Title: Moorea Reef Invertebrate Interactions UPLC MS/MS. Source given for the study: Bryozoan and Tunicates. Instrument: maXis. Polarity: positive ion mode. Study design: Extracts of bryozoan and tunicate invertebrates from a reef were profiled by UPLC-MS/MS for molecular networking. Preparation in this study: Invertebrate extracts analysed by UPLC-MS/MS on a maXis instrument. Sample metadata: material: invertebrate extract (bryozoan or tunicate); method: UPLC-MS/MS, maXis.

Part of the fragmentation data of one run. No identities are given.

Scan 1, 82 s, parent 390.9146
  149.0185, 100
  230.0358, 34
  304.8932, 32
  309.9712, 35
  316.9076, 35
  329.1614, 32
  329.8943, 52
  330.1870, 31
  331.1875, 39
  331.2152, 33
  332.8524, 39
  336.9290, 34
  339.8780, 47
  350.8519, 38
  354.8854, 36
  357.3792, 43
  358.8547, 42
  361.8677, 33
  364.9160, 34
  370.8734, 38
  376.8744, 46
  389.1981, 35

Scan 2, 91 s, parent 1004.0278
  821.2832, 18
  823.1253, 10
  835.1580, 23
  836.6647, 27
  858.5876, 6
  859.6311, 20
  861.7726, 25
  871.5333, 39
  891.2137, 12
  943.9920, 100
  944.6529, 7
  944.9878, 25
  945.9799, 14

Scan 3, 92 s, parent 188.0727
  96.9419, 65
  106.9518, 51
  117.0614, 55
  118.9693, 69
  120.9560, 40
  122.9556, 45
  123.9226, 42
  133.9804, 66
  134.0910, 58
  134.9388, 66
  134.9792, 55
  140.9677, 100
  142.9810, 67
  143.0738, 54
  146.0582, 44
  149.0152, 25
  156.9642, 80
  158.9780, 38
  160.8341, 16
  162.1408, 37
  168.9191, 35
  174.9680, 52

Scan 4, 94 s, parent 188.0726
  104.9436, 38
  107.0051, 31
  115.0538, 48
  116.9320, 66
  118.0692, 43
  122.9541, 100
  134.9399, 24
  140.9714, 45
  141.9697, 48
  143.0738, 36
  144.9786, 56
  146.0615, 31
  149.9637, 52
  156.9582, 33
  156.9756, 43
  158.9780, 49
  170.0637, 34
  170.9657, 34
  174.9701, 46
  175.9759, 53

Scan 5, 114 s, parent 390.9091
  116.0695, 76
  149.0289, 78
  156.0427, 76
  185.1507, 59
  201.0393, 73
  238.1120, 100
  246.0993, 67
  263.8986, 62
  274.9458, 65
  282.7005, 70
  295.1888, 56
  305.8842, 84
  326.3389, 60
  336.8784, 56
  338.8965, 71
  341.2513, 59
  345.2162, 81
  346.8885, 84
  348.1974, 63
  352.3591, 70
  354.9287, 57
  368.8902, 63

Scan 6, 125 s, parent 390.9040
  149.0234, 100
  167.0299, 42
  197.0854, 44
  286.9502, 38
  296.8726, 34
  303.8666, 28
  303.9048, 39
  304.8868, 45
  319.8645, 36
  321.3745, 56
  322.3415, 40
  331.2159, 40
  336.3457, 39
  346.8924, 34
  347.1925, 48
  348.9031, 42
  352.8654, 41
  353.8468, 35
  354.8951, 40
  355.8826, 54
  359.0250, 30
  372.8970, 31

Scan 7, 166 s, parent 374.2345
  109.0452, 44
  110.0696, 44
  152.9520, 48
  183.1070, 37
  185.0932, 42
  192.1266, 40
  193.0955, 37
  238.1327, 47
  256.9266, 38
  265.0978, 43
  279.8774, 43
  280.0938, 44
  293.2262, 40
  306.8441, 44
  309.9177, 37
  312.3841, 45
  318.8629, 57
  319.8669, 44
  320.8601, 48
  336.8818, 42
  336.9174, 52
  354.8856, 100

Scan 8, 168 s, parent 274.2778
  98.0612, 33
  134.9436, 65
  152.9509, 28
  170.9568, 29
  174.9588, 26
  185.0825, 29
  191.9393, 28
  193.0376, 30
  198.9315, 100
  198.9573, 28
  204.9436, 29
  209.0097, 26
  209.0902, 24
  218.8917, 28
  219.9229, 28
  221.9154, 38
  228.9418, 24
  234.9536, 38
  245.1074, 27
  246.0737, 36
  251.9174, 25
  255.9553, 26

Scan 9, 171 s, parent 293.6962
  115.0516, 24
  120.0828, 36
  129.0997, 100
  130.0907, 31
  130.1134, 25
  134.9422, 27
  136.0744, 31
  183.1020, 30
  185.1694, 24
  199.1821, 25
  207.0878, 31
  226.1310, 25
  228.9512, 30
  230.1566, 27
  231.1262, 27
  232.1433, 30
  239.2425, 25
  239.9567, 45
  257.9688, 25
  266.9865, 30
  271.2018, 30
  290.9290, 33

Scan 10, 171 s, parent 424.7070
  120.0809, 91
  136.0765, 50
  155.0798, 42
  159.0907, 43
  191.1187, 100
  218.1450, 40
  219.1104, 38
  281.2370, 42
  287.7383, 39
  289.0894, 46
  306.1514, 44
  324.8416, 39
  330.0892, 38
  331.2176, 60
  344.3401, 38
  346.1213, 38
  353.6775, 42
  375.8747, 46
  387.0857, 50
  388.1743, 43
  394.1299, 39
  396.2491, 45

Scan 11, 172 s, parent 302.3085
  101.0418, 54
  113.9002, 69
  116.9365, 85
  129.1011, 71
  152.9915, 62
  182.9861, 74
  185.1069, 72
  188.8737, 90
  193.0708, 87
  197.8927, 80
  200.8922, 79
  204.9095, 61
  225.8945, 69
  239.9287, 87
  240.9249, 71
  241.0545, 59
  244.9051, 72
  252.9129, 69
  259.1121, 93
  269.9268, 100
  283.2787, 57
  286.9292, 56

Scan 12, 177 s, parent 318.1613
  99.9830, 45
  102.0620, 45
  120.0780, 49
  129.1026, 100
  131.0041, 51
  134.9478, 53
  136.0741, 52
  140.9191, 53
  171.0686, 48
  180.0410, 47
  180.9483, 51
  181.9478, 47
  186.1148, 73
  209.1045, 50
  222.9446, 55
  226.0977, 50
  241.1408, 51
  243.9379, 50
  254.8618, 46
  261.0654, 50
  272.9335, 55
  275.8922, 55

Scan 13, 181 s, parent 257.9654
  106.9578, 30
  124.1174, 29
  124.9719, 37
  129.0672, 30
  135.9095, 35
  142.0476, 29
  144.1174, 35
  152.0089, 30
  158.9251, 37
  168.1185, 35
  170.9646, 28
  181.0031, 27
  182.9779, 28
  190.0838, 29
  198.9255, 48
  212.9144, 32
  216.9323, 31
  218.9358, 33
  234.9530, 100
  235.0795, 35
  236.9442, 28
  252.9567, 30

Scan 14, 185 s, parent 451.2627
  120.0804, 100
  130.0953, 45
  154.0562, 56
  171.0637, 71
  186.1233, 49
  195.1048, 51
  203.0916, 49
  302.0694, 48
  313.0953, 48
  320.7005, 53
  336.1847, 48
  364.9770, 55
  366.8578, 50
  375.2121, 64
  382.8676, 53
  382.9026, 58
  414.8455, 46
  418.8535, 48
  423.1794, 50
  431.2121, 47
  432.8823, 47
  436.2324, 61

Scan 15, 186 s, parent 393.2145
  115.0815, 34
  120.0808, 40
  130.0544, 34
  154.1204, 42
  173.1145, 38
  191.0780, 36
  198.0440, 38
  208.0994, 37
  208.9840, 42
  228.9752, 43
  229.0926, 36
  234.0198, 38
  245.0206, 36
  258.9011, 36
  270.9235, 48
  278.0609, 44
  286.1214, 38
  313.2079, 52
  318.8865, 39
  320.1664, 39
  354.9058, 38
  393.2114, 100

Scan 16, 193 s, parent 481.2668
  129.1103, 16
  139.0814, 13
  143.1165, 12
  155.1195, 13
  156.1021, 17
  181.0595, 13
  229.1166, 12
  268.2195, 15
  283.9085, 18
  285.0995, 13
  294.1538, 16
  295.2020, 19
  297.9044, 12
  310.7907, 17
  327.0646, 13
  350.8667, 16
  354.8737, 17
  358.0187, 18
  378.8577, 16
  423.2366, 14
  432.1417, 13
  481.2604, 100

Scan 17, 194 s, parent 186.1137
  88.8634, 25
  97.9893, 25
  101.9476, 24
  106.9723, 24
  107.9641, 35
  115.9697, 32
  117.0894, 28
  124.9728, 54
  125.9434, 25
  125.9858, 30
  126.9476, 22
  127.9423, 22
  133.9786, 100
  134.9483, 26
  138.9639, 56
  141.9577, 25
  142.9854, 31
  152.9513, 44
  156.9696, 49
  163.9634, 50
  172.9692, 29
  174.9784, 26

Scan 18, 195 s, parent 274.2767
  95.0246, 46
  130.9997, 39
  134.9537, 44
  135.9421, 32
  140.9170, 45
  159.0858, 42
  160.0783, 50
  162.9319, 41
  178.9249, 41
  180.9525, 38
  194.9576, 38
  198.9276, 80
  201.9255, 39
  204.9809, 44
  212.2312, 50
  216.9425, 35
  222.9390, 50
  223.0549, 48
  234.9485, 100
  241.9976, 39
  248.9349, 35
  252.9606, 43

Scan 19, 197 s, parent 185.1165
  111.0779, 24
  112.9535, 24
  115.9665, 34
  117.9648, 30
  120.9560, 26
  121.9423, 25
  124.9721, 27
  132.9510, 30
  133.9777, 100
  134.9398, 46
  134.9768, 26
  140.9595, 28
  142.9858, 63
  143.9656, 25
  146.9634, 25
  154.9492, 30
  156.9571, 27
  156.9830, 48
  158.9879, 25
  170.9804, 26
  174.9799, 25
  175.9681, 25

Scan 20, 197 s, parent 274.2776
  104.1098, 35
  106.0896, 31
  113.0571, 38
  115.8980, 36
  142.0739, 43
  148.8282, 32
  152.9473, 34
  160.0279, 37
  184.0964, 32
  194.9079, 46
  197.9712, 35
  198.9391, 71
  216.9421, 55
  222.9479, 43
  224.8973, 35
  227.0620, 32
  234.9483, 100
  239.9382, 42
  242.9235, 46
  250.9400, 35
  252.9511, 31
  269.9291, 48

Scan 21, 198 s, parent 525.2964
  102.0762, 64
  103.0551, 71
  107.9104, 53
  175.0880, 58
  180.0760, 55
  185.1666, 79
  213.1623, 68
  228.2264, 69
  229.1227, 77
  299.2069, 52
  300.1539, 100
  301.1712, 60
  327.1401, 58
  331.0514, 52
  378.2347, 61
  390.8518, 61
  430.1412, 61
  447.1589, 65
  454.2823, 60
  497.9877, 53
  506.8264, 64
  517.3013, 58

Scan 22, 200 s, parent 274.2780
  96.9281, 32
  131.0883, 32
  139.1093, 39
  140.0634, 35
  158.9301, 31
  170.9152, 27
  173.0959, 28
  176.9321, 32
  178.8714, 26
  181.0379, 29
  188.9775, 42
  198.9263, 55
  199.9263, 37
  206.8814, 34
  216.9385, 50
  231.2467, 37
  233.9080, 35
  234.9509, 100
  248.9398, 32
  252.9602, 34
  254.8904, 39
  256.2602, 35

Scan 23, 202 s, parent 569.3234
  120.0804, 39
  194.1004, 27
  211.1373, 36
  233.0745, 37
  246.1145, 40
  262.1370, 31
  311.1765, 28
  338.6543, 41
  352.0786, 28
  360.1859, 41
  362.7043, 49
  373.8763, 37
  438.6533, 34
  438.8283, 29
  447.9162, 35
  448.2151, 26
  448.8091, 37
  470.6852, 26
  545.9703, 27
  546.1329, 27
  547.2350, 28
  569.3157, 100

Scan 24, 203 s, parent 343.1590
  90.1184, 23
  130.9974, 20
  172.0275, 28
  180.0466, 31
  180.9659, 24
  198.9687, 24
  218.8890, 25
  218.9419, 21
  231.0569, 21
  248.9433, 25
  270.8841, 21
  295.1883, 19
  296.0911, 23
  298.8904, 28
  305.1189, 21
  313.1255, 24
  323.8710, 25
  326.1301, 38
  331.2105, 26
  332.8560, 25
  341.2764, 24
  343.1544, 100

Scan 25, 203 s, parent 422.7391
  104.0489, 49
  139.9435, 43
  158.8300, 44
  167.1144, 49
  171.0714, 47
  189.1282, 50
  202.1176, 48
  211.1460, 60
  260.1570, 52
  313.2083, 100
  317.9316, 50
  323.1877, 58
  327.2120, 50
  336.3304, 57
  343.1897, 45
  343.9307, 47
  348.6906, 44
  358.3725, 46
  362.2026, 43
  386.1903, 46
  394.2407, 56
  407.4368, 61

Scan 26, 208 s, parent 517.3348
  105.9914, 28
  113.0593, 25
  129.1013, 21
  193.1982, 31
  204.9781, 23
  215.1162, 100
  216.1255, 24
  238.0657, 29
  261.1624, 28
  272.1822, 25
  275.0478, 29
  286.1914, 86
  293.2269, 37
  296.2591, 20
  308.2470, 26
  380.8854, 25
  403.8240, 24
  419.1794, 29
  484.8682, 22
  498.2899, 26
  515.3402, 23
  517.3284, 20

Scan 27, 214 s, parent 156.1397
  57.0221, 34
  88.9517, 28
  97.9598, 44
  106.9992, 11
  115.9669, 40
  116.9325, 21
  117.0852, 8
  133.9780, 100
  134.9423, 26
  135.9446, 35
  139.9555, 28
  142.9793, 40
  152.9539, 58
  153.9552, 28

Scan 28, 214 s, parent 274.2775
  107.0753, 30
  134.9406, 41
  158.9295, 28
  162.9296, 24
  165.9032, 20
  180.9447, 26
  191.9425, 22
  193.9621, 24
  198.9257, 27
  198.9417, 22
  199.0587, 21
  214.9231, 22
  216.9361, 22
  219.9174, 22
  227.1792, 21
  230.2503, 21
  231.0901, 23
  234.9508, 100
  243.9106, 26
  248.9373, 28
  252.9292, 20
  269.9294, 30

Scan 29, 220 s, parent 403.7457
  130.0840, 86
  134.0887, 56
  144.0819, 87
  145.0504, 61
  151.0739, 56
  165.0664, 66
  214.1218, 65
  231.0446, 61
  233.2294, 68
  248.8430, 62
  282.9008, 59
  317.8963, 87
  318.8581, 58
  325.8680, 62
  328.8801, 100
  330.8959, 90
  336.8633, 65
  356.8719, 65
  364.2250, 68
  369.1916, 62
  374.1957, 69
  402.1668, 62

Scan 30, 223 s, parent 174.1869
  52.0430, 36
  107.9664, 44
  115.9705, 100
  120.9365, 37
  120.9533, 72
  122.9462, 39
  133.9602, 44
  134.9378, 84
  138.9748, 98
  139.9674, 43
  140.9574, 36
  141.1322, 36
  143.9819, 40
  152.8099, 47
  152.9533, 44
  153.9529, 41
  154.9490, 39
  156.9624, 78
  157.0083, 53
  157.9542, 36
  158.9726, 93
  170.9657, 42

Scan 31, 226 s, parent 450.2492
  129.0880, 63
  144.0798, 71
  226.9997, 64
  296.2460, 53
  309.1072, 50
  309.8665, 85
  314.1315, 64
  323.2351, 50
  335.0268, 51
  341.1047, 54
  352.8861, 56
  356.8878, 100
  362.0919, 68
  374.8702, 62
  380.8707, 56
  390.1729, 54
  391.9743, 64
  414.8788, 51
  420.2926, 77
  432.8655, 50
  435.3269, 53
  447.2231, 59

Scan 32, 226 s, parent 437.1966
  193.1958, 25
  213.1571, 32
  224.1082, 42
  245.1457, 28
  247.9752, 26
  305.2032, 31
  323.2300, 28
  323.8827, 29
  325.2802, 27
  327.8789, 24
  331.1536, 29
  337.3790, 24
  338.3698, 31
  340.8990, 28
  350.8751, 26
  359.1270, 34
  378.8645, 27
  388.6578, 33
  389.1795, 27
  394.3247, 27
  420.9698, 26
  437.1925, 100

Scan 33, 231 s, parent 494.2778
  97.8548, 71
  143.1144, 54
  179.0955, 59
  210.1188, 100
  302.8758, 65
  337.0756, 72
  351.9113, 94
  352.8821, 96
  375.7561, 72
  379.0211, 68
  379.4045, 56
  391.7964, 79
  412.7665, 87
  428.8247, 65
  428.8823, 72
  432.8499, 78
  433.2431, 63
  442.2272, 60
  455.9889, 87
  458.8347, 69
  477.0073, 75
  478.1504, 66

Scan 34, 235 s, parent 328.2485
  107.0897, 21
  158.9278, 14
  172.0563, 18
  183.0401, 22
  189.0189, 17
  193.9453, 24
  198.0580, 20
  202.8763, 22
  221.9275, 24
  230.9267, 21
  233.8982, 17
  246.2457, 14
  252.9670, 26
  259.9070, 31
  261.1205, 24
  277.9051, 26
  281.0639, 19
  284.0562, 12
  286.9362, 13
  294.9117, 24
  312.0193, 25
  328.2441, 100

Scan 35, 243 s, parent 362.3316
  132.1029, 65
  133.0612, 35
  148.0554, 30
  166.1031, 37
  168.0724, 39
  218.8951, 31
  230.9389, 34
  255.0720, 31
  256.2614, 37
  267.9984, 34
  277.8820, 35
  300.2872, 100
  302.2874, 33
  304.9143, 39
  314.8788, 33
  319.0324, 44
  320.8809, 42
  321.3707, 40
  323.2336, 35
  331.8846, 35
  344.3333, 39
  356.9211, 34

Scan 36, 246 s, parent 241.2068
  97.9944, 47
  105.0352, 38
  123.1195, 36
  131.0042, 39
  131.9713, 26
  143.9983, 100
  145.0168, 43
  149.1341, 30
  154.9388, 35
  156.9456, 31
  170.9570, 38
  177.9736, 32
  181.9304, 35
  182.0001, 33
  194.9409, 27
  199.0023, 47
  201.0192, 27
  211.0246, 33
  220.0499, 29
  225.9933, 26
  226.2505, 44
  234.0776, 62

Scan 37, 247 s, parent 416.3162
  107.0835, 52
  119.0843, 100
  135.0832, 43
  159.0784, 62
  165.0103, 37
  184.1073, 41
  216.0266, 45
  273.1281, 39
  300.8712, 53
  315.2212, 37
  323.2131, 42
  334.8769, 55
  335.8640, 42
  339.3944, 45
  342.8843, 45
  353.8614, 55
  366.8643, 46
  372.8812, 42
  373.2385, 45
  378.6994, 37
  400.1791, 54
  416.3164, 97

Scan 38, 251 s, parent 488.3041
  136.1209, 15
  194.9911, 14
  215.0981, 16
  295.1887, 12
  302.1181, 12
  316.8832, 13
  336.8637, 11
  343.9533, 13
  350.8560, 12
  350.8858, 12
  388.8965, 13
  398.8872, 17
  399.8651, 13
  411.7974, 13
  412.9037, 13
  413.8540, 13
  414.8054, 16
  430.8450, 17
  446.8603, 11
  448.3252, 15
  452.3138, 11
  488.2970, 100

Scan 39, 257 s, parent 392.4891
  155.8440, 41
  167.0273, 32
  205.1214, 31
  225.0051, 35
  231.0159, 100
  232.0164, 51
  232.9321, 34
  250.9688, 29
  257.1602, 32
  268.9664, 36
  274.9359, 28
  321.9367, 30
  331.1888, 29
  341.8872, 29
  353.7157, 35
  357.8763, 28
  362.3754, 28
  368.8749, 33
  375.2357, 36
  387.9615, 35
  390.3021, 29
  390.3558, 39

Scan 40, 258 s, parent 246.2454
  55.0804, 63
  102.0923, 41
  106.0883, 100
  108.0861, 46
  155.9332, 54
  156.9706, 45
  164.9259, 44
  166.9269, 64
  173.1172, 51
  183.9589, 63
  184.2018, 53
  184.9638, 49
  200.9464, 49
  201.1096, 48
  202.2156, 54
  208.2114, 43
  208.8893, 46
  212.9193, 53
  218.8538, 52
  230.9449, 55
  231.9222, 62
  239.9260, 74

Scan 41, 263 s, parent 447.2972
  145.0648, 71
  163.0716, 64
  172.1450, 67
  182.1102, 63
  199.1877, 66
  214.9200, 64
  225.1838, 60
  284.8713, 63
  296.1187, 67
  322.8090, 71
  325.1288, 80
  327.8961, 100
  332.8634, 70
  333.8620, 60
  337.2540, 84
  340.8798, 64
  341.9088, 64
  368.9929, 61
  396.8437, 73
  414.8533, 63
  434.9788, 60
  441.1606, 69

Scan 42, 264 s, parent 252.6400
  90.1222, 19
  97.9255, 22
  126.0572, 22
  128.8979, 25
  133.0726, 19
  145.1150, 17
  156.1542, 22
  166.9550, 17
  169.1104, 17
  178.8477, 18
  196.8952, 19
  198.9324, 44
  199.9293, 31
  203.9229, 20
  211.1258, 24
  216.0849, 22
  216.9377, 30
  221.9422, 27
  234.9487, 100
  235.9447, 25
  236.9444, 20
  239.9258, 19

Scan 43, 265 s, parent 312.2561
  97.9885, 25
  105.0739, 28
  106.0794, 30
  107.0896, 32
  152.9547, 26
  167.0141, 25
  186.1313, 32
  233.9498, 38
  238.1054, 30
  241.9139, 27
  246.8764, 24
  250.9022, 30
  258.8926, 27
  261.9052, 25
  263.8885, 26
  276.9039, 29
  276.9259, 37
  277.9082, 24
  278.9038, 27
  294.9176, 100
  294.9761, 25
  296.9070, 34

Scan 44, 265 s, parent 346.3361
  78.1088, 28
  121.9797, 33
  125.0610, 39
  161.1293, 32
  161.9964, 28
  162.9471, 46
  226.8882, 29
  230.9296, 32
  232.1159, 35
  234.8938, 36
  235.1317, 31
  243.0506, 34
  245.9835, 29
  248.9339, 36
  260.9148, 44
  266.2881, 36
  273.1180, 31
  280.8771, 39
  284.2962, 100
  312.8348, 32
  323.3881, 34
  333.1718, 32

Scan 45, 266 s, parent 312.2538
  108.9999, 41
  131.0908, 42
  140.9548, 37
  174.8985, 44
  177.1282, 41
  195.1381, 40
  202.8875, 43
  204.9217, 44
  208.9179, 40
  218.0042, 36
  230.9357, 34
  248.2346, 44
  258.8914, 34
  259.9037, 36
  260.8918, 40
  260.9091, 47
  273.8054, 39
  276.9068, 100
  289.9086, 42
  294.9169, 99
  295.9167, 35
  296.9187, 63

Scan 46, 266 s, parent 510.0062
  127.0372, 69
  209.1192, 66
  251.1008, 68
  296.2555, 73
  302.1605, 83
  318.8758, 71
  332.1851, 71
  380.1713, 83
  382.2917, 73
  400.8674, 71
  406.3617, 63
  412.0225, 66
  416.8693, 69
  418.8697, 69
  429.8377, 61
  432.1831, 66
  441.8752, 59
  456.2544, 100
  456.2855, 75
  456.8082, 69
  487.8755, 61
  508.3517, 69

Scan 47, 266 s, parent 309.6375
  119.0799, 27
  133.0657, 34
  133.9689, 27
  136.0789, 39
  170.0091, 25
  170.9648, 27
  188.1584, 32
  201.9622, 40
  219.1710, 29
  221.1108, 28
  229.1498, 49
  234.1506, 26
  242.0254, 37
  243.0568, 25
  258.8595, 27
  264.2699, 27
  266.0675, 37
  268.0990, 25
  276.8747, 32
  276.9065, 100
  290.8882, 28
  294.9164, 91

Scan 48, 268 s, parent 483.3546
  104.1058, 34
  105.0679, 41
  121.1005, 43
  184.1058, 39
  227.1372, 39
  256.2137, 40
  289.8954, 39
  299.1350, 36
  314.8512, 41
  319.8856, 38
  337.1009, 40
  337.2505, 100
  338.2668, 39
  339.0941, 39
  366.4112, 35
  368.9091, 42
  389.8462, 37
  404.8520, 36
  410.8359, 46
  412.2750, 84
  412.3203, 57
  418.3614, 43

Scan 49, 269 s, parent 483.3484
  158.0815, 74
  173.1277, 24
  210.1388, 21
  213.1625, 21
  215.1418, 27
  222.0907, 34
  227.1911, 25
  252.1579, 21
  277.2061, 22
  303.9287, 21
  309.2186, 24
  337.2551, 40
  338.2570, 25
  338.3107, 37
  373.8344, 28
  378.2041, 21
  385.2181, 22
  411.9543, 22
  412.2775, 100
  413.2921, 43
  430.2946, 35
  434.8422, 23

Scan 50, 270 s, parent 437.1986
  94.0769, 49
  140.9572, 59
  146.0943, 54
  148.0504, 50
  151.1325, 74
  205.1167, 70
  239.1748, 62
  263.0912, 60
  275.8663, 55
  302.8511, 62
  302.8857, 57
  313.2008, 65
  320.8715, 57
  329.3275, 51
  336.9144, 60
  344.8463, 60
  356.8531, 67
  374.2726, 46
  378.8656, 54
  392.8638, 46
  418.3062, 100
  434.5184, 52

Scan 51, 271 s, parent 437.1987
  171.1052, 22
  177.0197, 22
  206.1185, 25
  222.1763, 32
  277.9546, 30
  280.1408, 28
  293.9082, 23
  303.1268, 34
  307.8871, 26
  308.9805, 28
  318.0699, 23
  334.8656, 25
  340.6557, 26
  359.3634, 25
  360.8673, 26
  362.8899, 25
  375.8748, 25
  377.1987, 29
  405.3398, 33
  407.4609, 36
  417.2510, 22
  437.1929, 100

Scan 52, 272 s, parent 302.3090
  102.0902, 77
  106.0875, 80
  110.1011, 68
  111.9895, 68
  113.9831, 67
  115.0494, 68
  119.0864, 68
  120.0281, 86
  152.9104, 76
  184.1152, 67
  194.9048, 82
  210.0953, 77
  213.9296, 83
  219.0979, 100
  223.1082, 76
  232.9287, 74
  239.1685, 70
  240.2740, 71
  241.2863, 67
  253.1313, 74
  256.1051, 70
  269.9258, 94

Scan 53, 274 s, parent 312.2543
  123.1225, 32
  148.0675, 22
  179.9855, 19
  193.9482, 22
  197.0769, 25
  210.1186, 25
  211.8781, 18
  219.0658, 20
  219.9292, 23
  233.9018, 20
  236.9225, 20
  247.8997, 22
  252.9608, 25
  258.8937, 25
  258.9174, 22
  262.8559, 24
  263.0914, 22
  272.8850, 25
  276.9079, 100
  277.9032, 22
  282.3159, 26
  312.2547, 47

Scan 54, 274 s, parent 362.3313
  132.0986, 26
  141.0659, 16
  146.1147, 24
  148.0844, 15
  152.9548, 14
  166.0698, 18
  190.0239, 14
  197.0127, 14
  203.1343, 20
  212.2384, 29
  238.2500, 25
  256.2604, 46
  273.8814, 16
  281.0974, 14
  292.1348, 18
  300.2890, 100
  301.2909, 37
  302.8998, 13
  303.8629, 14
  323.1166, 18
  323.8750, 13
  339.8930, 15

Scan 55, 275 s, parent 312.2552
  97.1065, 44
  116.0736, 51
  116.1079, 35
  120.0956, 35
  153.9797, 49
  166.0414, 42
  184.0829, 36
  190.0237, 34
  203.9598, 47
  215.0890, 38
  230.8752, 35
  231.1412, 50
  236.8595, 42
  236.9559, 45
  244.1246, 36
  258.8913, 51
  273.1935, 34
  276.9002, 100
  294.9161, 88
  295.1917, 33
  296.9234, 40
  309.3197, 34

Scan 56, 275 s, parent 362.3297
  121.1551, 16
  132.1046, 17
  134.9444, 15
  146.1176, 35
  155.0477, 17
  189.9305, 16
  195.9948, 14
  212.2370, 15
  235.1316, 18
  256.2625, 47
  260.2661, 19
  263.8336, 14
  270.0206, 17
  278.9038, 18
  280.9070, 18
  282.8773, 15
  292.9100, 15
  297.9044, 17
  299.1263, 37
  300.2868, 100
  300.8847, 21
  338.1274, 15

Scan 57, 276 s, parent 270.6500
  106.0862, 44
  118.9627, 25
  129.0719, 26
  137.0598, 26
  154.0438, 24
  168.0851, 24
  197.1129, 24
  200.0925, 27
  202.0809, 34
  203.0887, 27
  208.8201, 24
  213.1333, 30
  222.1351, 25
  230.2451, 46
  231.1398, 24
  237.8600, 26
  243.7457, 24
  246.0022, 26
  253.1409, 25
  254.2479, 31
  256.1147, 24
  256.2612, 100

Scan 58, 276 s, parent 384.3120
  108.0592, 45
  139.1095, 41
  143.0332, 40
  158.9603, 38
  165.1609, 49
  172.8816, 53
  177.0329, 42
  189.1610, 35
  209.9541, 39
  229.1347, 52
  263.1265, 36
  275.0046, 58
  294.0992, 43
  298.1653, 37
  300.9019, 43
  313.2042, 41
  317.2227, 37
  340.1713, 48
  348.9506, 38
  352.3921, 46
  364.9122, 39
  384.3068, 100

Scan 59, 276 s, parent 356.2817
  95.0963, 94
  99.0664, 99
  154.0907, 31
  212.9242, 86
  213.9238, 100
  222.0845, 26
  222.1704, 72
  233.8889, 78
  244.9053, 71
  248.9088, 58
  266.9441, 51
  272.8916, 57
  275.9917, 20
  294.9184, 63
  302.9029, 35
  308.1944, 49
  308.9036, 49
  310.7521, 42
  312.2545, 65
  313.1937, 66
  323.8710, 35
  349.3334, 35

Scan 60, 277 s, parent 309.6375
  91.0535, 55
  107.0896, 65
  118.0014, 54
  121.0981, 63
  160.0228, 68
  222.9359, 69
  223.8842, 73
  229.0443, 65
  240.1044, 60
  242.9234, 58
  243.8698, 74
  244.1277, 60
  259.2467, 55
  273.1408, 58
  276.8973, 100
  276.9441, 72
  280.2073, 63
  281.1270, 55
  290.8982, 64
  294.9239, 71
  299.8946, 63
  304.9467, 58

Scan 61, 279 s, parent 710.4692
  137.0573, 12
  314.9099, 11
  364.2700, 12
  383.1238, 11
  392.8789, 14
  437.0463, 11
  437.1253, 10
  437.1927, 100
  438.1963, 24
  439.1952, 26
  465.1432, 10
  499.8085, 11
  548.6218, 18
  567.2205, 10
  568.2678, 12
  573.3429, 13
  589.2681, 15
  602.5276, 14
  636.4346, 14
  640.8124, 11
  648.1794, 11
  706.3984, 11

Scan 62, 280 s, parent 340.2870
  123.0782, 31
  133.1046, 32
  142.9975, 25
  154.9436, 28
  157.1000, 28
  163.0130, 44
  176.1448, 38
  188.9503, 41
  212.9270, 29
  212.9938, 27
  233.0773, 28
  245.8773, 35
  247.1264, 28
  252.9066, 24
  269.9289, 27
  276.9076, 28
  284.2469, 32
  285.3412, 29
  313.2076, 24
  321.1241, 27
  336.8885, 34
  340.2890, 100

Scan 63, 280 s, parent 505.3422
  176.0418, 59
  241.1905, 70
  247.1232, 100
  271.2049, 67
  296.2519, 59
  329.8833, 89
  342.1696, 62
  351.3212, 67
  356.8716, 67
  372.8231, 77
  374.8651, 59
  376.1331, 64
  381.3353, 98
  385.8463, 64
  385.8932, 59
  399.8484, 64
  408.8752, 62
  412.1353, 83
  415.2178, 62
  420.7929, 62
  438.1866, 62
  493.3467, 71
